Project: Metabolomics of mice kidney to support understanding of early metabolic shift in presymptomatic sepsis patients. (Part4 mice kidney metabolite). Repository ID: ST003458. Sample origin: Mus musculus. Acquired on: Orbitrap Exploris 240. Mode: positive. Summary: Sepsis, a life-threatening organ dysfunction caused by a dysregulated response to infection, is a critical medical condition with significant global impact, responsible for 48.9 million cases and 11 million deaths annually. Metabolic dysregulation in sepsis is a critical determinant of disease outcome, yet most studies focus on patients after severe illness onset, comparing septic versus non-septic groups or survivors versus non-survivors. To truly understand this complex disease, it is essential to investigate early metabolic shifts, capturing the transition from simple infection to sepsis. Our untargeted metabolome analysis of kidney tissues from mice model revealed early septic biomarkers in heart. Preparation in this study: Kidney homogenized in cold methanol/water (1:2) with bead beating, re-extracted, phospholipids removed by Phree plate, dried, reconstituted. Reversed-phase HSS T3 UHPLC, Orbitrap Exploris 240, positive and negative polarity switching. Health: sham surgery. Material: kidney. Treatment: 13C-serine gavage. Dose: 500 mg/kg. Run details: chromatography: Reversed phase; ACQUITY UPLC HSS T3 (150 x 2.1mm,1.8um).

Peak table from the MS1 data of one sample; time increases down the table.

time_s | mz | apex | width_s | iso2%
370 | 241.658 | 5.0e5 | 3 | -
370 | 328.732 | 4.8e5 | 3 | -
370 | 554.797 | 4.3e5 | 3 | -
370 | 535.796 | 3.9e5 | 3 | -
370 | 528.279 | 3.9e5 | 3 | -
370 | 514.317 | 3.4e5 | 3 | -
370 | 527.780 | 3.0e5 | 3 | -
370 | 477.328 | 2.7e5 | 3 | -
370 | 336.179 | 2.5e5 | 3 | -
370 | 419.244 | 2.4e5 | 4 | -
370 | 185.165 | 2.1e5 | 3 | -
370 | 445.636 | 1.7e5 | 9 | -
370 | 269.126 | 1.6e5 | 3 | -
371 | 117.055 | 1.2e6 | 4 | -
371 | 269.147 | 8.2e5 | 3 | -
371 | 192.069 | 6.0e5 | 3 | -
371 | 312.153 | 5.9e5 | 3 | -
371 | 290.171 | 4.6e5 | 6 | -
371 | 415.748 | 4.5e5 | 3 | -
371 | 134.081 | 3.2e5 | 4 | -
371 | 563.623 | 2.7e5 | 3 | -
371 | 201.123 | 2.2e5 | 3 | -
371 | 150.058 | 1.7e5 | 5 | -
372 | 259.105 | 1.1e6 | 3 | -
372 | 497.233 | 8.9e5 | 3 | -
372 | 475.251 | 8.2e5 | 3 | -
372 | 144.065 | 4.7e5 | 3 | -
372 | 541.650 | 4.7e5 | 3 | -
372 | 296.158 | 4.1e5 | 3 | -
372 | 185.128 | 3.9e5 | 2 | -
372 | 209.138 | 3.3e5 | 3 | -
372 | 214.051 | 3.3e5 | 3 | -
372 | 820.437 | 2.8e5 | 3 | -
372 | 632.337 | 2.4e5 | 3 | -
372 | 615.831 | 2.3e5 | 3 | -
372 | 615.580 | 2.0e5 | 3 | -
372 | 786.780 | 2.0e5 | 3 | -
372 | 289.116 | 1.1e6 | 4 | -
372 | 382.227 | 5.1e5 | 3 | -
372 | 594.847 | 4.5e5 | 3 | -
372 | 410.719 | 4.4e5 | 3 | -
372 | 282.143 | 4.2e5 | 3 | -
372 | 786.980 | 3.0e5 | 3 | -
372 | 439.267 | 2.6e5 | 3 | -
372 | 171.114 | 2.4e5 | 5 | -
372 | 291.192 | 2.3e5 | 3 | -
372 | 647.345 | 2.0e5 | 3 | -
373 | 462.890 | 1.2e6 | 3 | -
373 | 569.312 | 1.0e6 | 3 | -
373 | 693.832 | 9.8e5 | 3 | -
373 | 265.122 | 8.8e5 | 3 | -
373 | 243.134 | 8.4e5 | 3 | -
373 | 735.403 | 6.0e5 | 3 | -
373 | 371.229 | 5.7e5 | 3 | -
373 | 593.344 | 5.3e5 | 3 | -
373 | 373.245 | 4.7e5 | 5 | -
373 | 472.241 | 4.6e5 | 3 | -
373 | 261.145 | 4.5e5 | 3 | -
373 | 391.237 | 3.7e5 | 3 | -
373 | 490.604 | 3.5e5 | 3 | -
373 | 583.641 | 2.9e5 | 3 | -
373 | 693.419 | 2.3e5 | 4 | -
373 | 612.353 | 2.3e5 | 3 | -
373 | 492.287 | 1.6e5 | 3 | -
374 | 300.700 | 1.0e6 | 3 | -
374 | 233.150 | 9.4e5 | 3 | -
374 | 549.986 | 8.6e5 | 3 | -
374 | 621.767 | 6.4e5 | 4 | -
374 | 584.377 | 5.4e5 | 3 | -
374 | 389.239 | 5.2e5 | 4 | -
374 | 632.858 | 5.2e5 | 3 | -
374 | 411.222 | 4.1e5 | 5 | -
374 | 292.692 | 4.1e5 | 3 | -
374 | 843.141 | 3.9e5 | 3 | -
374 | 618.857 | 3.6e5 | 3 | -
374 | 339.164 | 3.3e5 | 3 | -
374 | 559.321 | 2.6e5 | 3 | -
374 | 374.238 | 2.4e5 | 4 | -
374 | 316.176 | 2.0e5 | 3 | -
374 | 588.322 | 1.9e5 | 3 | -
374 | 357.213 | 1.9e5 | 6 | -
374 | 633.360 | 1.8e5 | 3 | -
374 | 317.182 | 1.8e5 | 3 | -
374 | 435.271 | 1.6e5 | 4 | -
374 | 415.261 | 1.3e6 | 3 | -
374 | 360.202 | 9.9e5 | 3 | -
374 | 647.398 | 8.5e5 | 3 | -
374 | 520.785 | 4.7e5 | 3 | -
374 | 346.137 | 4.1e5 | 3 | -
374 | 308.197 | 3.7e5 | 3 | -
374 | 304.187 | 3.3e5 | 5 | -
374 | 588.073 | 2.6e5 | 3 | -
374 | 471.278 | 2.2e5 | 4 | -
374 | 451.267 | 1.8e5 | 5 | -
374 | 375.224 | 1.7e5 | 4 | -
374 | 459.264 | 1.6e5 | 2 | -
375 | 147.076 | 1.1e6 | 3 | -
375 | 607.865 | 7.4e5 | 3 | -
375 | 288.156 | 7.2e5 | 3 | -
375 | 310.138 | 6.6e5 | 3 | -
